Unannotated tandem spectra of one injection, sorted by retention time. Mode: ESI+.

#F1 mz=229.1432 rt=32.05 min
|Peak|m/z|INTENSITY|
|-----|-----|-----|
|1|183.098|0.05|
|2|151.088|0.07|
|3|115.016|0.10|
|4|114.112|0.15|
|5|111.130|0.05|
|6|108.035|0.12|
|7|105.055|0.04|
|8|100.057|1.00|
|9|95.088|0.05|
|10|88.069|0.07|
|11|82.991|0.05|
|12|69.002|0.22|
|13|56.008|0.04|
|14|54.930|0.13|

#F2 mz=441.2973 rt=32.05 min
|Peak|m/z|INTENSITY|
|-----|-----|-----|
|1|385.125|0.09|
|2|384.083|0.04|
|3|381.215|0.14|
|4|352.088|0.54|
|5|341.241|0.04|
|6|328.996|0.05|
|7|315.208|0.08|
|8|265.271|0.07|
|9|181.109|0.06|
|10|159.077|0.13|
|11|109.034|0.05|
|12|98.911|1.00|
|13|81.078|0.07|
|14|56.941|0.04|

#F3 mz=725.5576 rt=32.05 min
|Peak|m/z|INTENSITY|
|-----|-----|-----|
|1|666.504|0.89|
|2|542.516|1.00|
|3|502.537|0.05|
|4|147.083|0.09|

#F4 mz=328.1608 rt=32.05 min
|Peak|m/z|INTENSITY|
|-----|-----|-----|
|1|310.278|0.10|
|2|251.872|0.08|
|3|238.995|0.98|
|4|233.959|0.08|
|5|225.016|0.53|
|6|221.049|1.00|
|7|199.180|0.07|
|8|149.021|0.07|
|9|99.099|0.18|
|10|94.998|0.11|
|11|85.063|0.08|
|12|72.963|0.07|
|13|61.920|0.07|
|14|56.966|0.13|

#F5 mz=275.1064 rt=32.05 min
|Peak|m/z|INTENSITY|
|-----|-----|-----|
|1|257.186|0.37|
|2|216.974|0.12|
|3|201.100|0.14|
|4|196.973|0.56|
|5|165.082|0.14|
|6|151.045|0.11|
|7|135.037|0.12|
|8|123.066|0.32|
|9|121.033|0.11|
|10|111.105|0.10|
|11|109.132|0.21|
|12|107.104|0.14|
|13|105.052|1.00|
|14|56.991|0.18|

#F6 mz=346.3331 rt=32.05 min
|Peak|m/z|INTENSITY|
|-----|-----|-----|
|1|328.096|0.43|
|2|318.080|0.39|
|3|121.045|0.75|
|4|111.005|0.31|
|5|101.994|0.44|
|6|99.034|1.00|
|7|97.067|0.36|
|8|94.912|0.47|
|9|83.109|0.52|
|10|73.972|0.54|
|11|72.963|0.31|
|12|69.003|0.77|
|13|66.950|0.42|
|14|56.932|0.46|

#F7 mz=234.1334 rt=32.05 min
|Peak|m/z|INTENSITY|
|-----|-----|-----|
|1|217.060|0.07|
|2|189.091|0.04|
|3|180.046|0.04|
|4|179.096|0.99|
|5|175.082|0.05|
|6|123.135|0.09|
|7|121.100|0.04|
|8|119.050|0.04|
|9|109.097|0.04|
|10|104.885|0.04|
|11|95.036|0.06|
|12|84.983|0.04|
|13|81.059|0.04|
|14|56.916|1.00|

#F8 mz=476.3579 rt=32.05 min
|Peak|m/z|INTENSITY|
|-----|-----|-----|
|1|381.368|0.22|
|2|369.099|0.71|
|3|355.083|0.12|
|4|313.209|0.14|
|5|299.034|0.85|
|6|295.162|0.77|
|7|281.098|0.13|
|8|238.987|1.00|
|9|226.984|0.11|
|10|224.937|0.91|
|11|221.090|0.69|
|12|167.065|0.45|
|13|149.084|0.56|
|14|73.041|0.11|

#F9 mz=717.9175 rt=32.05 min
|Peak|m/z|INTENSITY|
|-----|-----|-----|
|1|608.106|0.39|
|2|594.054|0.27|
|3|581.007|0.57|
|4|565.866|0.24|
|5|523.791|0.32|
|6|517.092|0.24|
|7|512.927|1.00|
|8|495.810|0.27|
|9|485.728|0.30|
|10|470.914|0.75|
|11|428.850|0.79|
|12|386.751|0.52|
|13|356.819|0.29|
|14|184.030|0.99|

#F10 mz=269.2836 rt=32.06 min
|Peak|m/z|INTENSITY|
|-----|-----|-----|
|1|99.010|1.00|
|2|80.990|0.05|
|3|68.982|0.03|
|4|56.968|0.04|

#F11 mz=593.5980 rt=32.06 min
|Peak|m/z|INTENSITY|
|-----|-----|-----|
|1|575.533|0.25|
|2|427.792|0.16|
|3|327.319|1.00|
|4|310.147|0.93|
|5|309.348|0.60|
|6|265.316|0.22|
|7|250.293|0.15|
|8|238.123|0.20|
|9|237.292|0.43|
|10|236.030|0.23|
|11|109.021|0.20|
|12|104.059|0.59|
|13|85.018|0.16|
|14|83.047|0.17|

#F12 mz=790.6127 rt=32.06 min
|Peak|m/z|INTENSITY|
|-----|-----|-----|
|1|774.395|0.19|
|2|732.517|0.18|
|3|667.554|0.06|
|4|650.604|0.12|
|5|608.404|0.06|
|6|186.098|0.19|
|7|185.061|0.20|
|8|184.096|1.00|
|9|86.078|0.06|

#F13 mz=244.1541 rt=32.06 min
|Peak|m/z|INTENSITY|
|-----|-----|-----|
|1|215.943|0.17|
|2|197.934|0.06|
|3|188.033|0.06|
|4|186.037|0.04|
|5|184.055|0.04|
|6|163.032|0.05|
|7|159.907|0.40|
|8|157.919|0.05|
|9|141.879|0.06|
|10|132.093|0.04|
|11|114.003|0.05|
|12|112.046|0.11|
|13|73.011|0.32|
|14|54.924|1.00|

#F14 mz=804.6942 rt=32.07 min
|Peak|m/z|INTENSITY|
|-----|-----|-----|
|1|745.518|0.38|
|2|621.520|1.00|
|3|599.686|0.03|
|4|599.372|0.05|
|5|551.339|0.04|
|6|495.294|0.04|
|7|313.278|0.04|
|8|186.110|0.11|
|9|184.988|0.24|
|10|184.015|1.00|
|11|146.959|0.20|

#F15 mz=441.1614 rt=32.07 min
|Peak|m/z|INTENSITY|
|-----|-----|-----|
|1|385.451|0.05|
|2|385.056|0.09|
|3|381.356|0.18|
|4|356.700|0.16|
|5|352.045|0.26|
|6|315.232|0.06|
|7|265.249|0.10|
|8|180.931|0.08|
|9|159.031|0.12|
|10|111.138|0.07|
|11|109.014|0.07|
|12|99.071|1.00|
|13|81.009|0.07|
|14|57.050|0.06|

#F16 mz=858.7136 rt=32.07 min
|Peak|m/z|INTENSITY|
|-----|-----|-----|
|1|799.506|0.07|
|2|734.654|0.03|
|3|675.508|0.32|
|4|653.651|0.06|
|5|284.038|0.03|
|6|186.130|0.23|
|7|185.039|0.26|
|8|184.073|1.00|
|9|146.933|0.07|
|10|125.004|0.06|
|11|86.107|0.10|

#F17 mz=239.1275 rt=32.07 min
|Peak|m/z|INTENSITY|
|-----|-----|-----|
|1|220.994|1.00|
|2|163.127|0.08|
|3|133.111|0.17|
|4|119.118|0.08|
|5|109.066|0.11|
|6|105.079|0.27|
|7|95.107|0.15|
|8|91.061|0.45|
|9|88.997|0.25|
|10|80.969|0.11|
|11|73.041|0.34|
|12|71.066|0.10|
|13|69.065|0.08|
|14|56.996|0.26|

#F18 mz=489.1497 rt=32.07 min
|Peak|m/z|INTENSITY|
|-----|-----|-----|
|1|471.390|0.13|
|2|418.908|0.55|
|3|411.043|0.74|
|4|400.982|0.35|
|5|377.141|0.26|
|6|255.080|0.17|
|7|242.926|0.19|
|8|241.177|0.22|
|9|225.012|0.23|
|10|123.112|0.48|
|11|120.094|0.16|
|12|119.148|0.18|
|13|105.008|1.00|
|14|73.025|0.12|

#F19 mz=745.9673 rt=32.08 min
|Peak|m/z|INTENSITY|
|-----|-----|-----|
|1|622.899|0.17|
|2|622.372|0.04|
|3|580.770|0.05|
|4|540.933|0.18|
|5|514.278|0.05|
|6|513.847|0.09|
|7|498.956|0.12|
|8|472.047|0.04|
|9|456.833|0.04|
|10|429.767|0.04|
|11|428.817|0.04|
|12|286.262|1.00|
|13|185.084|0.08|
|14|184.033|0.67|

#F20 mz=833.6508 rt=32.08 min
|Peak|m/z|INTENSITY|
|-----|-----|-----|
|1|775.684|0.03|
|2|774.637|0.44|
|3|650.616|1.00|
|4|650.207|0.05|
|5|649.618|0.06|
|6|628.558|0.08|
|7|185.114|0.08|
|8|184.094|0.73|
|9|146.992|0.15|

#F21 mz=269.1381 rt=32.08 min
|Peak|m/z|INTENSITY|
|-----|-----|-----|
|1|252.108|0.14|
|2|228.067|0.20|
|3|214.024|0.09|
|4|210.069|0.13|
|5|158.137|0.26|
|6|109.129|0.11|
|7|100.045|0.47|
|8|99.015|1.00|
|9|95.039|0.11|
|10|85.067|0.16|
|11|71.073|0.22|
|12|69.063|0.18|
|13|57.064|0.47|
|14|55.914|0.11|

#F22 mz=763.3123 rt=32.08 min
|Peak|m/z|INTENSITY|
|-----|-----|-----|
|1|639.655|0.03|
|2|286.305|0.11|
|3|186.156|0.15|
|4|185.048|0.37|
|5|184.107|1.00|

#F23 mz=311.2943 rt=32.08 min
|Peak|m/z|INTENSITY|
|-----|-----|-----|
|1|238.989|1.00|
|2|238.173|0.04|
|3|226.937|0.06|
|4|225.085|0.44|
|5|221.083|0.76|
|6|97.136|0.08|
|7|95.122|0.06|
|8|91.094|0.19|
|9|85.118|0.07|
|10|83.060|0.07|
|11|73.073|0.18|
|12|71.035|0.06|
|13|69.021|0.08|
|14|57.008|0.11|

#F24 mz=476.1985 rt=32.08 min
|Peak|m/z|INTENSITY|
|-----|-----|-----|
|1|372.126|0.62|
|2|302.092|0.51|
|3|300.987|0.36|
|4|297.958|0.30|
|5|284.749|0.37|
|6|241.116|0.45|
|7|240.091|0.37|
|8|227.069|0.28|
|9|223.149|0.49|
|10|222.027|0.31|
|11|168.916|0.29|
|12|167.095|0.27|
|13|149.017|0.44|
|14|142.047|1.00|

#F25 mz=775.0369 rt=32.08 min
|Peak|m/z|INTENSITY|
|-----|-----|-----|
|1|715.215|0.07|
|2|605.104|0.06|
|3|577.936|0.08|
|4|541.888|0.07|
|5|513.925|0.08|
|6|509.913|0.20|
|7|482.740|0.05|
|8|467.883|0.10|
|9|466.755|0.06|
|10|425.758|0.13|
|11|315.318|1.00|
|12|314.307|0.48|
|13|221.069|0.05|
|14|184.064|0.24|

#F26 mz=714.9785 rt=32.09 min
|Peak|m/z|INTENSITY|
|-----|-----|-----|
|1|605.109|0.33|
|2|578.203|0.28|
|3|577.799|0.49|
|4|563.008|0.21|
|5|541.793|0.26|
|6|513.981|0.21|
|7|513.622|0.20|
|8|509.898|1.00|
|9|482.744|0.28|
|10|468.081|0.28|
|11|467.699|0.44|
|12|425.848|0.77|
|13|424.903|0.17|
|14|383.721|0.66|

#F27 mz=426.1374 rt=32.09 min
|Peak|m/z|INTENSITY|
|-----|-----|-----|
|1|409.235|0.08|
|2|397.924|0.08|
|3|383.929|0.18|
|4|355.718|1.00|
|5|349.093|0.11|
|6|271.005|0.17|
|7|263.967|0.08|
|8|228.988|0.52|
|9|210.188|0.11|
|10|184.081|0.11|
|11|100.989|0.15|
|12|98.960|0.07|
|13|70.982|0.07|
|14|69.036|0.07|

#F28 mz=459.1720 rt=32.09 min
|Peak|m/z|INTENSITY|
|-----|-----|-----|
|1|383.286|0.89|
|2|299.922|0.74|
|3|298.971|0.47|
|4|240.155|0.61|
|5|239.078|0.60|
|6|226.005|0.56|
|7|225.002|0.74|
|8|222.060|0.47|
|9|221.048|0.52|
|10|167.985|0.36|
|11|166.866|0.42|
|12|159.001|1.00|
|13|149.048|0.68|
|14|72.988|0.20|

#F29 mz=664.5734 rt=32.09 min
|Peak|m/z|INTENSITY|
|-----|-----|-----|
|1|647.608|0.09|
|2|608.382|0.55|
|3|607.394|0.03|
|4|552.305|0.81|
|5|551.385|0.25|
|6|540.921|0.04|
|7|513.864|0.05|
|8|496.330|1.00|
|9|495.282|0.35|
|10|456.742|0.04|
|11|440.244|0.19|
|12|439.203|0.11|
|13|414.833|0.04|
|14|264.230|0.07|

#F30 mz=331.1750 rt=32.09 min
|Peak|m/z|INTENSITY|
|-----|-----|-----|
|1|313.263|0.07|
|2|149.025|0.05|
|3|121.126|0.06|
|4|116.999|0.08|
|5|109.019|0.09|
|6|107.968|0.12|
|7|99.051|1.00|
|8|95.008|0.06|
|9|91.002|0.06|
|10|85.037|0.05|
|11|81.046|0.09|
|12|73.048|0.10|
|13|71.072|0.07|
|14|54.972|0.05|

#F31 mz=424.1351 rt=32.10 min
|Peak|m/z|INTENSITY|
|-----|-----|-----|
|1|381.764|0.05|
|2|353.775|0.20|
|3|352.122|0.04|
|4|283.169|0.04|
|5|133.014|0.04|
|6|123.151|0.03|
|7|98.996|1.00|
|8|85.030|0.04|
|9|81.044|0.04|
|10|56.943|0.04|

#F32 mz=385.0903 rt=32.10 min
|Peak|m/z|INTENSITY|
|-----|-----|-----|
|1|356.720|0.79|
|2|299.089|0.21|
|3|294.988|0.10|
|4|239.041|0.44|
|5|226.964|0.16|
|6|224.976|1.00|
|7|221.092|0.40|
|8|167.006|0.16|
|9|159.974|0.09|
|10|149.022|0.16|
|11|102.060|0.09|
|12|99.041|0.27|
|13|91.033|0.12|
|14|73.099|0.17|

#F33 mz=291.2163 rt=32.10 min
|Peak|m/z|INTENSITY|
|-----|-----|-----|
|1|273.191|0.13|
|2|248.962|0.12|
|3|197.014|0.32|
|4|149.151|0.13|
|5|122.900|0.12|
|6|121.013|0.75|
|7|114.973|0.12|
|8|109.043|0.20|
|9|107.050|0.13|
|10|105.117|0.14|
|11|85.010|0.20|
|12|70.913|0.13|
|13|58.997|0.29|
|14|56.927|1.00|

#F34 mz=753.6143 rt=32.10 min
|Peak|m/z|INTENSITY|
|-----|-----|-----|
|1|570.598|0.06|
|2|186.086|0.11|
|3|185.079|0.26|
|4|184.057|1.00|

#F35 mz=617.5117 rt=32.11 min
|Peak|m/z|INTENSITY|
|-----|-----|-----|
|1|599.468|0.22|
|2|511.960|0.34|
|3|484.711|0.22|
|4|469.828|0.19|
|5|427.930|0.32|
|6|426.835|0.16|
|7|385.914|0.22|
|8|357.731|0.24|
|9|280.187|0.18|
|10|265.280|0.23|
|11|263.222|0.71|
|12|262.150|1.00|
|13|251.129|0.39|
|14|250.285|0.52|

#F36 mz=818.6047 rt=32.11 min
|Peak|m/z|INTENSITY|
|-----|-----|-----|
|1|759.683|0.23|
|2|694.678|0.03|
|3|635.514|0.15|
|4|185.057|0.06|
|5|184.053|1.00|
|6|146.938|0.08|
|7|86.083|0.08|

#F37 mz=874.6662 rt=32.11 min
|Peak|m/z|INTENSITY|
|-----|-----|-----|
|1|816.296|0.05|
|2|815.703|0.66|
|3|815.307|0.03|
|4|691.644|0.31|
|5|669.726|0.03|
|6|577.488|0.04|
|7|575.503|0.05|
|8|464.426|0.03|
|9|314.062|0.04|
|10|184.091|1.00|
|11|146.933|0.06|
|12|124.976|0.04|
|13|85.990|0.12|

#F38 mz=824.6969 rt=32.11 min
|Peak|m/z|INTENSITY|
|-----|-----|-----|
|1|824.704|0.31|
|2|765.598|0.68|
|3|764.576|0.04|
|4|644.615|0.05|
|5|641.677|0.82|
|6|640.602|0.08|
|7|278.191|0.04|
|8|264.248|0.16|
|9|185.008|0.04|
|10|184.083|1.00|
|11|146.946|0.05|

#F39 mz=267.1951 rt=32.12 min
|Peak|m/z|INTENSITY|
|-----|-----|-----|
|1|213.107|0.04|
|2|109.094|0.04|
|3|98.919|1.00|
|4|83.082|0.03|
|5|81.006|0.06|
|6|71.104|0.03|
|7|69.099|0.04|
|8|57.012|0.07|
|9|54.920|0.32|

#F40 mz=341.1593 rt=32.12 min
|Peak|m/z|INTENSITY|
|-----|-----|-----|
|1|325.015|0.30|
|2|299.101|0.04|
|3|123.067|0.05|
|4|109.073|0.04|
|5|99.088|1.00|
|6|97.062|0.05|
|7|91.043|0.70|
|8|85.062|0.08|
|9|83.071|0.03|
|10|81.066|0.06|
|11|74.963|0.03|
|12|72.968|0.90|
|13|71.064|0.14|
|14|56.999|0.13|

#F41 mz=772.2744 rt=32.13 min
|Peak|m/z|INTENSITY|
|-----|-----|-----|
|1|716.634|0.32|
|2|592.554|0.66|
|3|570.562|0.26|
|4|315.319|1.00|
|5|314.282|0.72|
|6|299.004|0.23|
|7|241.093|0.22|
|8|240.018|0.34|
|9|238.991|0.50|
|10|227.051|0.22|
|11|225.051|0.37|
|12|221.109|0.37|
|13|184.009|0.48|
|14|146.946|0.33|

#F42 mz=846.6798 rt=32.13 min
|Peak|m/z|INTENSITY|
|-----|-----|-----|
|1|810.770|0.03|
|2|787.493|0.32|
|3|685.297|0.03|
|4|666.605|0.08|
|5|663.679|0.16|
|6|603.320|0.04|
|7|286.313|0.04|
|8|284.865|0.04|
|9|282.341|0.08|
|10|184.891|0.06|
|11|184.082|1.00|
|12|162.797|0.05|
|13|86.058|0.08|
|14|71.074|0.04|

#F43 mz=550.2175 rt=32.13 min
|Peak|m/z|INTENSITY|
|-----|-----|-----|
|1|510.891|0.17|
|2|497.358|0.11|
|3|468.926|0.43|
|4|441.080|0.08|
|5|426.882|0.46|
|6|384.834|1.00|
|7|356.998|0.13|
|8|242.003|0.07|
|9|241.139|0.11|
|10|240.213|0.10|
|11|239.039|0.11|
|12|227.009|0.08|
|13|223.039|0.08|
|14|221.142|0.09|

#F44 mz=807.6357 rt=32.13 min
|Peak|m/z|INTENSITY|
|-----|-----|-----|
|1|748.594|0.11|
|2|624.652|0.18|
|3|185.050|0.14|
|4|184.038|1.00|
|5|146.951|0.04|
|6|86.062|0.08|

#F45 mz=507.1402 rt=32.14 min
|Peak|m/z|INTENSITY|
|-----|-----|-----|
|1|479.762|0.13|
|2|472.483|0.11|
|3|465.692|0.11|
|4|423.826|0.35|
|5|412.077|0.25|
|6|382.161|0.22|
|7|379.300|0.08|
|8|353.925|0.30|
|9|149.000|0.13|
|10|123.944|0.29|
|11|123.064|1.00|
|12|102.013|0.08|
|13|91.093|0.07|
|14|86.060|0.10|

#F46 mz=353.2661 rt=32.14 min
|Peak|m/z|INTENSITY|
|-----|-----|-----|
|1|335.312|0.21|
|2|311.097|0.18|
|3|233.240|0.15|
|4|229.951|0.19|
|5|176.965|0.25|
|6|135.062|0.16|
|7|111.152|0.25|
|8|100.033|0.39|
|9|99.008|1.00|
|10|95.032|0.39|
|11|85.036|0.21|
|12|71.071|0.20|
|13|58.950|0.20|
|14|56.974|0.40|

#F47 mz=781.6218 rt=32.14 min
|Peak|m/z|INTENSITY|
|-----|-----|-----|
|1|722.623|0.56|
|2|721.641|0.04|
|3|640.632|0.06|
|4|598.602|1.00|
|5|597.603|0.13|
|6|576.622|0.27|
|7|185.182|0.04|
|8|184.880|0.06|
|9|184.066|0.71|
|10|146.947|0.45|
|11|86.061|0.18|

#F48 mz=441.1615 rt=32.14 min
|Peak|m/z|INTENSITY|
|-----|-----|-----|
|1|399.958|0.11|
|2|376.142|0.09|
|3|371.920|0.22|
|4|371.328|0.17|
|5|353.204|0.24|
|6|335.243|0.11|
|7|216.052|0.12|
|8|159.015|0.12|
|9|116.978|0.18|
|10|102.046|0.10|
|11|100.100|0.32|
|12|99.026|1.00|
|13|80.947|0.14|
|14|58.974|0.14|

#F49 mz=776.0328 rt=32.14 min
|Peak|m/z|INTENSITY|
|-----|-----|-----|
|1|715.995|0.69|
|2|578.959|0.65|
|3|542.921|0.63|
|4|514.851|0.60|
|5|510.951|1.00|
|6|468.899|0.61|
|7|384.708|0.59|
|8|301.086|0.54|
|9|241.034|0.97|
|10|239.056|0.95|
|11|227.046|0.59|
|12|225.052|0.66|
|13|223.027|0.69|
|14|221.050|0.71|

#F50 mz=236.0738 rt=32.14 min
|Peak|m/z|INTENSITY|
|-----|-----|-----|
|1|219.958|0.06|
|2|219.025|1.00|
|3|180.102|0.43|
|4|179.161|0.12|
|5|171.088|0.09|
|6|141.007|0.48|
|7|133.121|0.11|
|8|105.056|0.07|
|9|104.024|0.19|
|10|94.984|0.34|
|11|76.940|0.06|
|12|58.014|0.14|
|13|57.013|0.54|
|14|55.948|0.13|

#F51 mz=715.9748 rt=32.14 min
|Peak|m/z|INTENSITY|
|-----|-----|-----|
|1|606.028|0.56|
|2|591.965|0.30|
|3|579.003|0.60|
|4|542.909|0.35|
|5|521.774|0.21|
|6|514.842|0.46|
|7|510.840|1.00|
|8|483.835|0.36|
|9|468.869|0.85|
|10|441.784|0.46|
|11|426.775|0.97|
|12|399.749|0.30|
|13|384.776|0.80|
|14|356.801|0.38|

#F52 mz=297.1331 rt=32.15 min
|Peak|m/z|INTENSITY|
|-----|-----|-----|
|1|297.133|0.38|
|2|282.966|0.28|
|3|281.024|0.19|
|4|229.048|0.22|
|5|226.900|1.00|
|6|225.995|0.18|
|7|225.049|0.34|
|8|97.135|0.17|
|9|90.976|0.22|
|10|81.102|0.20|
|11|72.985|0.25|
|12|71.074|0.11|
|13|57.023|0.21|
|14|54.921|0.30|

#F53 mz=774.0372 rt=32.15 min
|Peak|m/z|INTENSITY|
|-----|-----|-----|
|1|369.100|0.38|
|2|300.053|0.47|
|3|299.000|0.81|
|4|296.073|0.37|
|5|295.128|0.53|
|6|240.073|0.59|
|7|239.235|0.66|
|8|238.875|0.73|
|9|226.032|0.42|
|10|225.065|0.99|
|11|222.158|0.45|
|12|221.142|1.00|
|13|167.116|0.38|
|14|149.061|0.45|

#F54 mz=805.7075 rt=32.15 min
|Peak|m/z|INTENSITY|
|-----|-----|-----|
|1|746.613|0.35|
|2|622.537|1.00|
|3|621.494|0.17|
|4|608.428|0.03|
|5|600.554|0.13|
|6|552.324|0.05|
|7|186.116|0.08|
|8|185.052|0.15|
|9|184.070|0.64|
|10|146.907|0.19|
|11|86.069|0.14|

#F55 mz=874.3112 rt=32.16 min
|Peak|m/z|INTENSITY|
|-----|-----|-----|
|1|815.750|0.11|
|2|691.553|0.03|
|3|314.308|1.00|
|4|184.054|0.19|
|5|124.984|0.03|
|6|85.971|0.06|

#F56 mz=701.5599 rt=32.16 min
|Peak|m/z|INTENSITY|
|-----|-----|-----|
|1|684.559|0.04|
|2|642.432|0.03|
|3|578.506|0.04|
|4|358.766|0.05|
|5|313.368|0.05|
|6|299.005|0.05|
|7|239.047|0.05|
|8|226.874|0.04|
|9|222.959|0.04|
|10|185.188|0.15|
|11|184.097|1.00|
|12|167.034|0.04|

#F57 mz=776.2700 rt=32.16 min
|Peak|m/z|INTENSITY|
|-----|-----|-----|
|1|301.104|0.70|
|2|299.030|0.50|
|3|297.142|0.47|
|4|241.130|0.93|
|5|240.120|0.57|
|6|239.122|1.00|
|7|227.038|0.81|
|8|226.050|0.43|
|9|225.076|0.92|
|10|223.119|0.61|
|11|222.085|0.42|
|12|221.075|0.71|
|13|167.119|0.40|
|14|149.111|0.45|

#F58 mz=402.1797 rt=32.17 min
|Peak|m/z|INTENSITY|
|-----|-----|-----|
|1|314.154|0.20|
|2|300.110|0.28|
|3|296.054|0.54|
|4|240.093|0.45|
|5|239.044|0.33|
|6|226.052|0.62|
|7|225.040|0.56|
|8|222.048|0.33|
|9|221.024|0.27|
|10|171.147|0.18|
|11|167.067|0.18|
|12|148.982|0.21|
|13|100.039|0.36|
|14|99.059|1.00|

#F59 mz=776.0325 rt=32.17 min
|Peak|m/z|INTENSITY|
|-----|-----|-----|
|1|717.945|0.38|
|2|512.946|0.68|
|3|299.100|0.51|
|4|297.172|0.40|
|5|242.046|0.47|
|6|240.993|0.89|
|7|239.204|0.50|
|8|229.043|0.38|
|9|227.052|1.00|
|10|226.135|0.39|
|11|224.978|0.62|
|12|223.107|0.74|
|13|221.081|0.41|
|14|149.047|0.43|

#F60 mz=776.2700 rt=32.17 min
|Peak|m/z|INTENSITY|
|-----|-----|-----|
|1|302.039|0.54|
|2|300.961|0.70|
|3|300.088|0.42|
|4|299.117|0.51|
|5|297.055|0.47|
|6|241.063|0.91|
|7|240.057|0.73|
|8|239.077|1.00|
|9|227.029|0.83|
|10|226.006|0.58|
|11|225.095|0.80|
|12|223.134|0.77|
|13|222.098|0.48|
|14|221.097|0.59|

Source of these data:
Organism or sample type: Homo sapiens
Mass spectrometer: Orbitrap Eclipse
Study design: Lipidomics of NIST SRM 1950 reference plasma was used to test a capillary LC/nanoelectrospray method on an Orbitrap Tribrid instrument. MS/MS acquisition in the Orbitrap analyzer was compared with acquisition in the quadrupole linear ion trap (QLT), each in triplicate.
Material: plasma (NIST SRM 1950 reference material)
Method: MS/MS in quadrupole linear ion trap
Dataset: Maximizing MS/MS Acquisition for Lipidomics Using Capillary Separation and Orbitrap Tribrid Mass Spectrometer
